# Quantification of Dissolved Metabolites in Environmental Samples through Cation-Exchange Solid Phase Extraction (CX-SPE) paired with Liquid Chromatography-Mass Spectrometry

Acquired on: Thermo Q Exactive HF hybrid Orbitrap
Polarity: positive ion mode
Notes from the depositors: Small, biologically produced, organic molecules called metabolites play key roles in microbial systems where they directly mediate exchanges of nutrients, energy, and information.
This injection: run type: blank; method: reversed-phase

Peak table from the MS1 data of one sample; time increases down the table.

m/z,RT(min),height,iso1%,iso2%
432.239,17.89,1.1e5,-,-
410.160,17.89,4.1e4,-,-
200.147,17.90,1.3e5,11,-
365.230,17.90,7.4e4,-,-
283.135,17.93,7.2e4,-,-
277.018,17.93,5.7e4,-,-
242.118,17.94,4.1e4,-,-
231.929,17.95,4.2e4,-,-
196.156,17.97,2.9e5,-,-
101.108,17.97,2.9e5,-,-
170.129,17.97,2.8e5,-,-
98.097,17.97,2.7e5,-,-
158.129,17.97,2.6e5,-,-
195.124,17.97,2.5e5,-,-
117.103,17.97,2.5e5,-,-
205.145,17.97,2.5e5,-,-
156.150,17.97,2.5e5,-,-
247.167,17.97,2.4e5,-,-
184.108,17.97,2.4e5,-,-
210.135,17.97,2.4e5,-,-
235.167,17.97,2.3e5,-,-
144.113,17.97,2.1e5,-,-
97.053,17.97,2.1e5,-,-
222.099,17.97,2.1e5,-,-
221.151,17.97,2.1e5,-,-
235.130,17.97,1.9e5,-,-
232.156,17.97,1.9e5,-,-
193.128,17.97,1.8e5,-,-
224.114,17.97,1.6e5,-,-
209.103,17.97,1.6e5,-,-
224.151,17.97,1.5e5,-,-
258.147,17.97,1.4e5,-,-
234.135,17.97,1.4e5,-,-
172.108,17.97,1.3e5,-,-
133.061,17.97,1.2e5,-,-
252.146,17.97,8.7e4,-,-
256.131,17.97,7.3e4,-,-
169.977,17.98,2.1e5,-,-
